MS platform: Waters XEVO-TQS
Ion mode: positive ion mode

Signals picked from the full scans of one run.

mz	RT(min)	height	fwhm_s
761.643	9.65	1.5e7	7
178.870	9.67	1.7e7	8
569.875	9.69	2.6e7	21
571.475	9.69	2.6e7	15
571.155	9.69	2.3e7	20
570.899	9.69	2.3e7	22
571.283	9.69	2.3e7	25
571.539	9.69	2.3e7	23
571.411	9.69	2.2e7	20
571.347	9.69	2.1e7	22
571.219	9.69	2.0e7	27
570.963	9.69	2.0e7	20
571.091	9.69	1.9e7	22
571.667	9.69	1.8e7	11
570.003	9.70	3.4e7	57
570.707	9.74	3.6e7	31
569.939	9.74	3.1e7	32
799.151	9.74	1.4e7	11
798.895	9.79	1.6e7	23
687.395	10.01	1.9e7	68
761.899	10.05	1.5e7	9
239.818	10.07	1.6e7	12
516.618	10.09	1.6e7	13
613.209	10.10	1.9e7	7
835.506	10.12	1.6e7	17
796.399	10.18	2.0e7	17
796.591	10.19	2.1e7	15
796.143	10.19	2.0e7	12
836.082	10.19	1.6e7	12
796.335	10.21	1.9e7	19
822.321	10.21	1.8e7	11
822.513	10.21	1.7e7	9
683.298	10.25	2.1e7	39
796.527	10.27	2.0e7	12
796.463	10.27	1.9e7	11
796.271	10.27	1.9e7	17
796.655	10.27	1.9e7	9
796.079	10.27	1.8e7	11
810.416	10.30	1.8e7	14
810.352	10.30	1.8e7	13
537.677	10.36	1.8e7	5
541.902	10.36	1.7e7	16
537.549	10.38	1.9e7	70
810.288	10.38	1.6e7	12
537.742	10.40	1.8e7	10
613.081	10.41	2.2e7	146
612.953	10.43	2.1e7	143
387.760	10.43	1.6e7	10
612.633	10.45	2.4e7	192
268.242	10.47	2.0e7	133
268.306	10.49	1.8e7	4
824.369	10.50	1.6e7	9
326.369	10.52	1.6e7	9
824.241	10.52	1.6e7	11
824.177	10.54	1.6e7	9
612.569	10.58	2.5e7	191
612.697	10.58	2.4e7	186
834.930	10.58	1.8e7	11
612.505	10.60	2.6e7	165
537.293	10.60	2.3e7	138
613.017	10.60	2.2e7	163
537.357	10.60	2.2e7	126
683.298	10.60	1.7e7	25
268.434	10.60	1.5e7	7
613.273	10.61	1.6e7	25
612.889	10.63	2.2e7	162
402.163	10.63	1.7e7	21
402.227	10.65	1.8e7	7
460.480	10.65	1.6e7	17
612.441	10.67	2.8e7	211
460.543	10.69	1.6e7	9
402.291	10.72	1.8e7	27
536.845	10.74	2.9e7	156
834.994	10.74	1.6e7	8
612.761	10.76	2.1e7	165
537.934	10.76	2.1e7	116
834.674	10.76	1.6e7	8
537.229	10.78	2.3e7	149
460.159	10.78	1.7e7	25
239.754	10.78	1.6e7	9
537.998	10.81	2.1e7	96
613.209	10.81	1.9e7	109
268.434	10.81	1.7e7	12
537.485	10.83	2.2e7	127
537.869	10.83	2.0e7	104
536.397	10.85	3.2e7	156
537.677	10.85	2.0e7	84
402.227	10.85	1.5e7	8
326.305	10.89	1.7e7	15
402.099	10.89	1.6e7	5
535.437	10.92	2.5e7	188
334.756	10.92	1.5e7	10
542.606	10.94	1.9e7	52
613.145	10.96	2.2e7	145
485.700	10.96	1.6e7	13
613.273	10.96	1.6e7	62
536.461	10.98	2.9e7	162
537.037	10.98	2.8e7	158
536.525	10.98	2.8e7	141
536.781	10.98	2.7e7	156
537.101	10.98	2.7e7	158
536.653	10.98	2.6e7	154
538.061	10.98	1.9e7	64
537.742	10.98	1.8e7	102
536.909	11.00	2.8e7	155
536.589	11.00	2.6e7	150
537.165	11.00	2.5e7	140
537.613	11.00	1.9e7	97
609.305	11.00	1.7e7	15
538.254	11.01	1.9e7	33
538.126	11.05	2.1e7	85
542.670	11.05	1.5e7	11
516.682	11.07	2.1e7	42
541.902	11.09	1.8e7	22
536.717	11.12	2.5e7	158
612.825	11.12	2.4e7	147
761.131	11.12	1.6e7	12
537.805	11.14	2.1e7	121
536.333	11.16	3.5e7	154
538.190	11.18	1.8e7	74
687.331	11.18	1.7e7	7
402.355	11.18	1.7e7	28
402.419	11.20	1.6e7	33
402.035	11.20	1.5e7	9
536.973	11.21	2.7e7	155
326.241	11.21	1.7e7	22
239.754	11.21	1.5e7	10
402.163	11.23	1.6e7	32
326.113	11.23	1.5e7	5
570.771	11.27	1.5e7	26
402.291	11.29	1.6e7	22
687.267	11.31	1.8e7	49
487.941	11.32	1.5e7	24
570.835	11.32	1.5e7	8
326.177	11.34	1.6e7	17
542.606	11.34	1.5e7	17
402.355	11.38	1.8e7	12
326.305	11.40	1.4e7	11
831.346	11.45	1.6e7	19
401.971	11.45	1.5e7	8
402.035	11.52	1.4e7	13
570.835	11.54	1.3e7	9
570.707	11.56	1.6e7	32
326.498	11.56	1.5e7	14
570.003	11.56	1.4e7	21
609.305	11.56	1.4e7	19
571.347	11.58	1.4e7	20
569.939	11.58	1.4e7	7
326.113	11.60	1.5e7	20
239.754	11.69	1.5e7	16
761.003	11.71	1.6e7	20
268.498	11.71	1.6e7	14
538.061	11.71	1.6e7	46
326.049	11.71	1.5e7	12
761.131	11.72	1.5e7	17
485.700	11.74	1.6e7	21
542.670	11.74	1.5e7	15
267.922	11.76	1.4e7	13
402.163	11.78	1.7e7	32
401.971	11.78	1.4e7	7
239.754	11.82	1.6e7	72
268.434	11.82	1.5e7	28
516.746	11.85	1.5e7	42
305.692	11.85	1.4e7	10
488.069	11.85	1.4e7	9
488.005	11.85	1.2e7	8
537.549	11.87	1.5e7	12
402.419	11.89	1.4e7	10
834.354	11.91	1.3e7	12
542.606	11.92	1.4e7	22
326.561	11.98	1.5e7	16
687.267	12.00	1.6e7	17
538.190	12.03	1.4e7	12
334.756	12.05	1.8e7	11
485.700	12.09	1.5e7	7
326.049	12.11	1.5e7	16
401.971	12.11	1.3e7	12
457.663	12.12	1.3e7	12
268.434	12.16	1.8e7	9
240.586	12.16	1.3e7	5
402.483	12.18	1.6e7	35
488.389	12.18	1.3e7	8
326.113	12.20	1.4e7	23
613.209	12.29	1.3e7	10
401.971	12.31	1.3e7	16
542.670	12.33	1.4e7	11
612.953	12.36	1.5e7	12
570.771	12.40	1.5e7	43
687.203	12.40	1.5e7	50
612.825	12.40	1.4e7	34
613.145	12.40	1.4e7	13
541.902	12.40	1.3e7	31
613.081	12.42	1.2e7	7
326.241	12.47	1.7e7	117
267.986	12.51	1.4e7	11
761.003	12.53	1.5e7	25
488.133	12.53	1.3e7	9
487.941	12.56	1.6e7	108
536.909	12.60	1.5e7	10
326.049	12.62	1.6e7	24
516.746	12.62	1.4e7	10
457.663	12.63	1.8e7	15
542.606	12.63	1.6e7	131
612.953	12.63	1.3e7	7
326.561	12.67	1.3e7	12
834.290	12.74	1.6e7	20
536.525	12.74	1.4e7	14
516.746	12.76	1.6e7	10
460.672	12.82	1.3e7	15
541.902	12.85	1.5e7	51
760.939	12.89	1.6e7	55
325.985	12.89	1.4e7	9
834.354	12.91	1.3e7	20
326.561	12.94	1.4e7	9
326.049	12.94	1.4e7	35
542.670	13.00	1.6e7	26
267.922	13.02	1.3e7	17
402.483	13.04	1.7e7	119
401.971	13.04	1.6e7	37
402.548	13.04	1.4e7	15
362.794	13.07	1.3e7	10
268.050	13.09	1.6e7	87
570.771	13.09	1.4e7	28
488.389	13.16	1.4e7	14
488.005	13.20	1.4e7	28
488.325	13.20	1.3e7	14
612.633	13.20	1.3e7	14
834.418	13.20	1.2e7	7
326.561	13.22	1.5e7	14
488.133	13.25	1.3e7	10
760.811	13.29	1.6e7	131
326.626	13.33	1.3e7	7
536.461	13.36	1.3e7	17
325.985	13.42	1.3e7	10
180.727	13.45	1.6e7	47
267.986	13.49	1.8e7	71
457.663	13.49	1.5e7	10
326.113	13.51	1.7e7	91
570.771	13.51	1.5e7	45
268.498	13.51	1.4e7	17
761.067	13.51	1.3e7	11
267.922	13.51	1.3e7	13
612.505	13.53	1.5e7	15
834.354	13.55	1.6e7	46
326.433	13.56	1.6e7	186
180.663	13.56	1.5e7	51
535.437	13.58	1.4e7	11
516.746	13.60	1.5e7	19
402.548	13.65	1.3e7	20
181.239	13.67	1.6e7	33
362.794	13.75	1.4e7	19
687.203	13.80	1.4e7	25
488.005	13.87	1.6e7	9
349.159	13.89	1.5e7	15
488.389	13.93	1.4e7	13
268.498	13.95	1.4e7	13
760.875	14.00	1.6e7	150
761.003	14.02	1.5e7	59
487.941	14.02	1.5e7	59
457.663	14.04	1.9e7	24
239.754	14.06	1.7e7	61
267.922	14.06	1.5e7	40
388.720	14.06	1.5e7	36
760.939	14.06	1.5e7	68
488.133	14.09	1.4e7	5
401.907	14.13	1.3e7	5
834.290	14.16	1.7e7	79
516.746	14.16	1.5e7	16
761.003	14.18	1.7e7	11
402.548	14.18	1.4e7	12
362.794	14.24	1.4e7	19
305.692	14.26	1.5e7	4
326.049	14.31	1.5e7	46
570.771	14.35	1.5e7	15
180.727	14.35	1.4e7	19
516.746	14.35	1.3e7	8
305.692	14.40	1.4e7	10
362.794	14.42	1.4e7	25
834.354	14.44	1.4e7	13
325.985	14.47	1.4e7	36
326.626	14.49	1.3e7	15
402.548	14.55	1.2e7	20
348.967	14.56	1.3e7	16
305.692	14.64	1.5e7	17
268.498	14.64	1.4e7	24
331.555	14.66	1.4e7	15
570.771	14.66	1.4e7	8
761.131	14.69	1.5e7	21
761.067	14.69	1.4e7	43
687.203	14.69	1.3e7	42
571.347	14.73	1.3e7	7
457.663	14.77	1.6e7	12
349.287	14.77	1.3e7	17
326.626	14.82	1.3e7	12
687.139	14.84	1.4e7	9
542.670	14.89	1.3e7	9
